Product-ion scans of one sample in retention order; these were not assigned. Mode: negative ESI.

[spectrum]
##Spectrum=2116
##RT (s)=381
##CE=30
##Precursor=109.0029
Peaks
peak 66.0333 100
peak 109.0027 16
peak 67.0283 8
peak 92.9604 7
peak 68.9225 6

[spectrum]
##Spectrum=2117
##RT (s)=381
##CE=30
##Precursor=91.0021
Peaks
peak 72.0155 100
peak 60.0067 84

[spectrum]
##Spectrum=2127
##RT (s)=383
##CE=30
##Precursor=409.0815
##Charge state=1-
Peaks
peak 409.0817 100
peak 329.1245 46
peak 79.9555 6
peak 376.8520 2
peak 250.2982 2
peak 138.0970 2

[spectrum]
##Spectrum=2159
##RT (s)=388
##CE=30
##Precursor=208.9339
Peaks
peak 172.9572 100
peak 66.0331 63
peak 59.0120 62
peak 159.1115 52
peak 62.9595 46

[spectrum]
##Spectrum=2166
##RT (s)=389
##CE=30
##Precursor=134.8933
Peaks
peak 134.8934 100
peak 92.0239 58
peak 107.0350 3
peak 99.9243 3
peak 75.0070 2

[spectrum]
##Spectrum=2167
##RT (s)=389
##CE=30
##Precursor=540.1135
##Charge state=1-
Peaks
peak 164.0343 100
peak 134.0236 61
peak 119.0333 7
peak 402.3624 6
peak 162.0189 6
peak 426.7524 6
peak 370.1758 5
peak 368.3850 5
peak 240.1922 5

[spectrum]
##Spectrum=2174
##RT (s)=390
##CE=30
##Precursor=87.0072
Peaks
peak 87.0072 100
peak 59.0120 9
peak 71.2290 2

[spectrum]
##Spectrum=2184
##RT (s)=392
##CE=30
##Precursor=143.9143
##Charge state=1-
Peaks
peak 99.9243 100
peak 143.9144 18
peak 100.9244 9
peak 101.0593 3
peak 100.0752 3
peak 57.0329 2
peak 74.0232 2
peak 102.0545 2
peak 127.0388 2
peak 83.0488 2

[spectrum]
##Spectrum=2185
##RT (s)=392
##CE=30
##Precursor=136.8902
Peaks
peak 93.0330 100
peak 136.8904 99
peak 93.0440 18
peak 109.0027 10
peak 94.0282 6
peak 92.0489 5
peak 99.9241 5
peak 108.0441 3

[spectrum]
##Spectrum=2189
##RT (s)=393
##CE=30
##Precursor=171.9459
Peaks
peak 93.0331 100
peak 79.9558 16
peak 171.9459 16
peak 115.9193 15
peak 99.9243 7
peak 154.9462 5
peak 130.0861 3

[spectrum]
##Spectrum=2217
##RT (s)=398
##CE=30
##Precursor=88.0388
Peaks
peak 88.0389 100
peak 59.0122 22
peak 71.0123 19
peak 72.9914 2

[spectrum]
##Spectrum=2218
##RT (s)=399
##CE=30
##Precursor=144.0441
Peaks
peak 99.9243 100
peak 144.0443 26
peak 100.9243 12
peak 101.0591 4
peak 74.0230 3
peak 99.0801 3
peak 83.0487 3
peak 100.0752 3
peak 57.0329 3
peak 127.0387 2

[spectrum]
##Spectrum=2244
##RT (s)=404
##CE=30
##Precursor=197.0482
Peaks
peak 197.0482 100
peak 181.0053 27
peak 72.0075 10
peak 179.0199 8
peak 125.0147 6
peak 96.9583 6
peak 151.0598 6
peak 137.0148 6
peak 162.0548 2
peak 130.9909 2
peak 61.9865 2
peak 127.0487 1
peak 116.0177 1

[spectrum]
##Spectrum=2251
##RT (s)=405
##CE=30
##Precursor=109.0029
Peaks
peak 66.0334 100
peak 109.0030 52
peak 67.0284 9
peak 90.9200 7

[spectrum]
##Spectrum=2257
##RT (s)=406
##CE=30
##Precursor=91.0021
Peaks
peak 65.0942 100
peak 56.9252 80

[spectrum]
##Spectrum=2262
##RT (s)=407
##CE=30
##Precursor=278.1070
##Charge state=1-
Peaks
peak 278.1071 100
peak 124.0055 8
peak 121.0276 5
peak 220.0655 2
peak 79.9555 2
peak 266.7948 1
peak 118.0084 1
peak 138.8279 1
peak 57.9972 1
peak 64.9969 1

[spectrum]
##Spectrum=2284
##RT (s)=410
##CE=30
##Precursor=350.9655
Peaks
peak 321.9172 100
peak 350.9658 66
peak 320.9186 57
peak 319.9167 49

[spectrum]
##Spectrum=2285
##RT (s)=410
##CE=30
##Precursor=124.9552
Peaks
peak 94.0284 100
peak 81.0330 28
peak 95.0313 17
peak 66.0331 16
peak 96.0436 16
peak 98.0054 7
peak 82.0280 6
peak 55.0284 5
peak 122.0225 4
peak 97.0271 4
peak 69.0329 4
peak 119.0637 3
peak 74.0812 3

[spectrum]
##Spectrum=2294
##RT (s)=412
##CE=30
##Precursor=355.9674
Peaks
peak 355.9678 100
peak 325.9206 100
peak 203.1859 5
peak 285.0786 5
peak 131.0902 5
peak 137.9377 5
peak 151.0842 5
peak 137.0882 4
peak 78.8740 4
peak 62.0301 4

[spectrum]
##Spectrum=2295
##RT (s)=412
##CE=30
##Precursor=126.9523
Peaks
peak 82.0284 100
peak 84.0438 30
peak 83.0485 25
peak 85.0278 24
peak 83.0123 20

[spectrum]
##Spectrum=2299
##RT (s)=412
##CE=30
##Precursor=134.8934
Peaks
peak 134.8933 100
peak 92.0239 74
peak 107.0347 4
peak 65.0126 2
peak 92.0490 2
peak 99.9240 2

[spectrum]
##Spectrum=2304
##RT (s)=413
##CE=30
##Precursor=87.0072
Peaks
peak 87.0072 100
peak 59.0120 8
peak 53.6072 2
peak 80.6383 2
peak 61.6839 2
peak 58.3417 2

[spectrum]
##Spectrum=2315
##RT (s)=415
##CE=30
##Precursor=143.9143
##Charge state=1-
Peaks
peak 99.9243 100
peak 143.9144 20
peak 100.9245 8
peak 100.0754 4
peak 101.0591 3
peak 74.0231 2
peak 57.0329 2
peak 115.9191 2
peak 127.0385 2
peak 102.0544 2
peak 83.0487 2

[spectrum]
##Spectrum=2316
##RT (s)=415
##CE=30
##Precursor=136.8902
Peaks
peak 93.0330 100
peak 136.8905 86
peak 93.0442 19
peak 109.0028 14
peak 92.0490 6
peak 108.0437 4
peak 94.0282 4
peak 99.9241 4

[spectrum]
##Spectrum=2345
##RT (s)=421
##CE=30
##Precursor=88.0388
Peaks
peak 88.0388 100
peak 71.0122 23
peak 59.0123 22

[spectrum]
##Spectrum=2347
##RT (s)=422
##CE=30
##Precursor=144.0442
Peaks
peak 99.9243 100
peak 144.0443 43
peak 100.9244 13
peak 101.0594 5
peak 100.0756 5
peak 83.0487 4
peak 127.0392 4
peak 74.0230 4
peak 57.0328 3
peak 115.9191 3

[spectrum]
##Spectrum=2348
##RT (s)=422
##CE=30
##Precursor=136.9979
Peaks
peak 93.0331 100
peak 93.0442 20
peak 109.0030 15
peak 94.0283 9
peak 99.9243 5
peak 92.0490 4
peak 108.0439 2
peak 94.0361 2

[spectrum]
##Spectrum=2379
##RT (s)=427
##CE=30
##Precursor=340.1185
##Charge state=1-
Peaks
peak 61.9869 100

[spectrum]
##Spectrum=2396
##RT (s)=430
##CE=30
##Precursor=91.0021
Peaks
peak 50.9626 100
peak 50.9503 98
peak 52.9059 92

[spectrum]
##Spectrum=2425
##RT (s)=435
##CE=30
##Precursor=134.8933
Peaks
peak 134.8933 100
peak 92.0238 50
peak 107.0350 2
peak 99.9241 2
peak 65.0127 2
peak 93.0270 1

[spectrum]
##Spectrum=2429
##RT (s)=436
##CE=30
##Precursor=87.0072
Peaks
peak 87.0072 100
peak 59.0120 5
peak 59.9836 3

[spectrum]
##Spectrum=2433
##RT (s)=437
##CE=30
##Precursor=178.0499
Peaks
peak 134.0598 100
peak 161.0449 30
peak 87.0070 24
peak 178.0487 17
peak 59.0124 16
peak 89.0230 14
peak 71.0122 12
peak 117.0176 7
peak 85.0279 5
peak 106.0648 4
peak 135.0439 4
peak 99.0071 4
peak 150.9531 4
peak 141.0181 3
peak 135.0633 3
peak 101.0227 3
peak 129.0181 3

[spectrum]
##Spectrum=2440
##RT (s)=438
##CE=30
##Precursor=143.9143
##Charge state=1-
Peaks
peak 99.9243 100
peak 143.9144 19
peak 100.9244 9
peak 100.0753 3
peak 101.0593 3
peak 127.0387 3
peak 74.0231 3
peak 83.0487 2
peak 115.9194 2

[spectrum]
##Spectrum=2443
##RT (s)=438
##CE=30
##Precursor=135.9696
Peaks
peak 93.0330 100
peak 92.0239 98
peak 135.9697 62
peak 93.0441 19
peak 109.0028 19
peak 92.0492 14
peak 99.9240 10
peak 108.0441 8
peak 80.9634 4
peak 65.0128 3
peak 105.9591 2
peak 108.0555 2
peak 65.9968 2

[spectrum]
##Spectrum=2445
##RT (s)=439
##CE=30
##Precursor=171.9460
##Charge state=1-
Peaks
peak 115.9192 100
peak 171.9459 98
peak 99.9242 47
peak 154.9462 27
peak 130.0859 23
peak 74.0229 8
peak 111.0798 8
peak 116.9191 5
peak 127.0749 4
peak 128.1068 4
peak 71.0120 3
peak 144.0440 3
peak 127.1114 3
peak 83.0483 3
peak 110.0960 3
peak 93.0327 2
peak 156.1226 2
peak 54.0648 2

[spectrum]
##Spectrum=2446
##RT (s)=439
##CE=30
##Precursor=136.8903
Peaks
peak 136.8904 100
peak 93.0331 78
peak 109.0030 15
peak 93.0443 14
peak 92.0491 5
peak 94.0280 5
peak 108.0440 3
peak 65.9967 3
peak 99.9240 3

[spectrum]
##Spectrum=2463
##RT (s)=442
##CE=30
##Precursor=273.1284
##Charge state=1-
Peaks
peak 177.9020 100
peak 116.9271 83
peak 89.0229 41
peak 158.9774 6
peak 242.1384 6
peak 117.9268 6
peak 71.0118 5
peak 255.8789 4
peak 130.9814 4
peak 146.0862 3
peak 108.9853 3
peak 162.9091 3

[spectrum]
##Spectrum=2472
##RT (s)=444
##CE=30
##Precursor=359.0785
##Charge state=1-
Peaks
peak 61.9868 100

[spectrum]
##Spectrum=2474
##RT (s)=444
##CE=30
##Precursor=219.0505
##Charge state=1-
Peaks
peak 88.0385 100
peak 146.0810 71
peak 172.9566 33
peak 154.9464 25
peak 133.0971 15

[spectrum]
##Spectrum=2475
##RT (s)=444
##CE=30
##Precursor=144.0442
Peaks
peak 99.9243 100
peak 144.0443 31
peak 100.9245 12
peak 101.0596 5
peak 100.0752 4
peak 83.0487 4
peak 115.9194 4
peak 57.0330 3
peak 74.0232 3
peak 127.0386 2
peak 71.0123 2

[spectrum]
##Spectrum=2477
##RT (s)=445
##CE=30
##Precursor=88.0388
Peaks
peak 88.0388 100
peak 59.0123 18
peak 71.0122 17

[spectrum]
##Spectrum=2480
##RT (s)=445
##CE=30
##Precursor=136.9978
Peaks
peak 93.0331 100
peak 93.0442 20
peak 109.0030 19
peak 94.0284 9
peak 99.9242 5
peak 65.9967 4
peak 92.0489 2

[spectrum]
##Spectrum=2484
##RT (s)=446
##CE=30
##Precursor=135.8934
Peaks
peak 92.0239 100
peak 135.8934 44
peak 93.0330 41
peak 99.9243 10
peak 92.0492 10
peak 109.0028 10
peak 108.0442 9
peak 93.0272 6
peak 93.0442 5
peak 80.9634 5
peak 65.0128 2

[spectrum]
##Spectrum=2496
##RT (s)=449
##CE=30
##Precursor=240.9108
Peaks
peak 87.0184 100
peak 95.0001 81
peak 197.1288 9

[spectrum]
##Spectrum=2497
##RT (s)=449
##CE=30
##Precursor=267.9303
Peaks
peak 61.9868 100

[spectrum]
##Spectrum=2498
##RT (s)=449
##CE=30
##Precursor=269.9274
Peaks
peak 61.9868 100

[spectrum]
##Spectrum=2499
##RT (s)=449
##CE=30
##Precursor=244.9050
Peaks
peak 87.0184 100
peak 154.9461 94
peak 74.0233 44
peak 96.9974 43
peak 95.0001 41
peak 83.0488 7
peak 110.1063 7

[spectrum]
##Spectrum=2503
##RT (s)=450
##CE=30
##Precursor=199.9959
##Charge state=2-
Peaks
peak 79.9558 100
peak 160.0173 83
peak 199.9960 81
peak 320.0366 25
peak 121.0284 20
peak 160.5189 14
peak 156.1015 12
peak 321.0426 2

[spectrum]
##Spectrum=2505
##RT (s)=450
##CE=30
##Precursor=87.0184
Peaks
peak 87.0184 100
peak 59.0120 11
peak 69.0075 9

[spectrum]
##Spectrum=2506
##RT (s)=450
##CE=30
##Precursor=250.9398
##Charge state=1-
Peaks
peak 87.0186 100
peak 183.0642 4
peak 242.7366 4

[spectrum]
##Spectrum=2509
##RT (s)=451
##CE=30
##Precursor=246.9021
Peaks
peak 167.0341 100
peak 128.0334 55
peak 87.0182 24
peak 116.9052 24
peak 84.0439 20
peak 129.0908 19
peak 74.0229 18
peak 99.9245 17
peak 96.9970 16
peak 118.9025 15
peak 77.0342 14
peak 203.1095 14
peak 67.9079 12

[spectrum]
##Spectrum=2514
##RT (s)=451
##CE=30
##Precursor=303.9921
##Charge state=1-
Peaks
peak 115.9192 100
peak 99.9242 78
peak 158.0600 55
peak 116.9273 47
peak 72.9914 38
peak 156.9224 28
peak 174.0554 27
peak 125.0340 11
peak 202.0497 11
peak 218.9749 10
peak 100.9242 7
peak 125.9271 6
peak 154.9317 6
peak 144.0436 5
peak 110.0234 5
peak 77.9822 5
peak 61.9865 4

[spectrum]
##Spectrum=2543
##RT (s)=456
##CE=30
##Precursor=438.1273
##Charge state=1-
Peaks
peak 61.9868 100

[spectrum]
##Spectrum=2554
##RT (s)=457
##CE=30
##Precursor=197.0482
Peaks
peak 197.0483 100
peak 96.9585 30
peak 181.0056 17
peak 151.0599 11
peak 125.0149 4
peak 130.9909 4
peak 72.0072 3
peak 182.0210 3
peak 178.8916 3
peak 61.9866 2
peak 63.0526 2

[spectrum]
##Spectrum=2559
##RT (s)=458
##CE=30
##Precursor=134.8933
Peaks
peak 134.8933 100
peak 92.0239 44
peak 99.9245 2
peak 107.0348 2
peak 65.0127 2
peak 92.0489 1

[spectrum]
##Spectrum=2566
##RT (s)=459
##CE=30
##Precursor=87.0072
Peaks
peak 87.0072 100
peak 59.0121 4
peak 54.9014 2

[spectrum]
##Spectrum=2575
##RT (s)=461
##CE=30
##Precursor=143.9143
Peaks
peak 99.9244 100
peak 143.9145 20
peak 100.9245 10
peak 101.0594 3
peak 74.0232 3
peak 100.0753 3
peak 83.0488 2
peak 57.0330 2

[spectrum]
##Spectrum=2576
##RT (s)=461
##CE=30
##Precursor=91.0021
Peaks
peak 88.6123 100
peak 51.3754 92
peak 57.8308 89
peak 51.1632 87

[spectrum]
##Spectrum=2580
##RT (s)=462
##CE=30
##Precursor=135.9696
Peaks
peak 92.0239 100
peak 93.0330 96
peak 135.9697 66
peak 109.0028 21
peak 93.0444 16
peak 92.0492 13
peak 99.9243 12
peak 108.0439 11
peak 80.9636 3
peak 65.0128 3
peak 94.0281 2
peak 65.9968 2

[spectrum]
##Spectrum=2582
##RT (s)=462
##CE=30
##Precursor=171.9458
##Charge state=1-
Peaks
peak 115.9193 100
peak 171.9459 91
peak 154.9462 45
peak 99.9244 44
peak 130.0859 20
peak 144.0441 16
peak 74.0230 12
peak 127.0748 9
peak 116.9193 9
peak 111.0800 4
peak 83.0485 3
peak 127.1109 3
peak 116.9268 3
peak 100.9244 2
peak 128.0704 2
peak 101.0591 2
peak 59.0120 2

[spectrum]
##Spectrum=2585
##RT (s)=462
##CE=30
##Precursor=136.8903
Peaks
peak 136.8904 100
peak 93.0330 64
peak 109.0029 14
peak 93.0441 13
peak 94.0284 5
peak 92.0489 4
peak 99.9240 3
peak 65.9967 3
peak 108.0439 2

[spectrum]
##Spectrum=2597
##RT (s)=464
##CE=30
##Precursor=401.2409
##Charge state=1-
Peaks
peak 61.9868 100

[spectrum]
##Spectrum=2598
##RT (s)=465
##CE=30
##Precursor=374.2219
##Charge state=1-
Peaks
peak 138.9446 100
peak 74.5486 93
peak 92.6748 91
peak 64.2984 81
peak 53.7484 76
peak 56.0800 72
peak 50.3190 68
peak 58.2619 67
peak 72.9354 64
peak 56.4383 64

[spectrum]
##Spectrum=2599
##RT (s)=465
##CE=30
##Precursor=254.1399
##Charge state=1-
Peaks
peak 74.0232 100
peak 254.1411 5

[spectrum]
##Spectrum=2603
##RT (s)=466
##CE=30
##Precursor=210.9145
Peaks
peak 153.0544 100
peak 124.0387 36
peak 165.0760 28

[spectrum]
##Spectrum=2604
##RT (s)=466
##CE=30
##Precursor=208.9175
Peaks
peak 164.0699 100
peak 124.0390 93
peak 66.0332 87
peak 98.9752 78
peak 72.9920 69

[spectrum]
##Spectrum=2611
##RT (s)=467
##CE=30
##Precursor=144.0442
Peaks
peak 99.9243 100
peak 144.0443 31
peak 100.9244 12
peak 101.0591 4
peak 100.0754 4
peak 127.0387 3
peak 115.9192 3
peak 74.0231 3
peak 83.0486 3
peak 57.0330 3
peak 102.0546 2
peak 71.0121 2

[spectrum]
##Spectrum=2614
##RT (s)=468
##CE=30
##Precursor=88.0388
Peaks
peak 88.0388 100
peak 59.0122 19
peak 71.0122 15
peak 72.9915 2
peak 53.0224 1

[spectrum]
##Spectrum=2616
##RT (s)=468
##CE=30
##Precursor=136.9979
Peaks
peak 93.0331 100
peak 109.0029 24
peak 93.0439 19
peak 94.0282 8
peak 92.0490 5
peak 95.0235 4
peak 99.9244 4
peak 108.0440 4
peak 65.9969 2

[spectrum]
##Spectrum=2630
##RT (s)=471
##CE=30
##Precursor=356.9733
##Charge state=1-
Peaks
peak 279.9866 100
peak 302.3570 99
peak 323.0081 99
peak 209.1914 92
peak 71.0917 91

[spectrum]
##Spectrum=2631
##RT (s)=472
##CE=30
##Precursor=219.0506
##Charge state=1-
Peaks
peak 88.0389 100
peak 146.0808 59
peak 172.9567 34
peak 154.9458 23
peak 199.9758 18

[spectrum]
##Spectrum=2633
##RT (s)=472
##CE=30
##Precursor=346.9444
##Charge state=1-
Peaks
peak 255.6174 100
peak 75.4206 90
peak 193.7296 90
peak 217.8074 78
peak 50.3721 71
peak 56.3167 63
peak 58.2869 62

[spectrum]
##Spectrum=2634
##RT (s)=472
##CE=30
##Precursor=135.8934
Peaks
peak 92.0239 100
peak 135.8935 63
peak 93.0329 51
peak 92.0492 13
peak 109.0031 12
peak 99.9244 11
peak 93.0271 9
peak 108.0438 8
peak 93.0441 7
peak 80.9634 6
peak 65.0127 5

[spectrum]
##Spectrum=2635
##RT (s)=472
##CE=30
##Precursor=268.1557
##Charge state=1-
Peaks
peak 74.0232 100
peak 268.1559 23

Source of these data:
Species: Mus musculus
Acquired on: Thermo Q Exactive Orbitrap
Study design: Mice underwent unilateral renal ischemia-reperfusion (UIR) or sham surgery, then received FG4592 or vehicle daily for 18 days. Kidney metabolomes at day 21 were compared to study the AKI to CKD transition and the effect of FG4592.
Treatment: unilateral ischemia-reperfusion (UIR)
Method: negative mode
Strain: C57BL/6
Time: day 21 after surgery
Material: kidney
Project: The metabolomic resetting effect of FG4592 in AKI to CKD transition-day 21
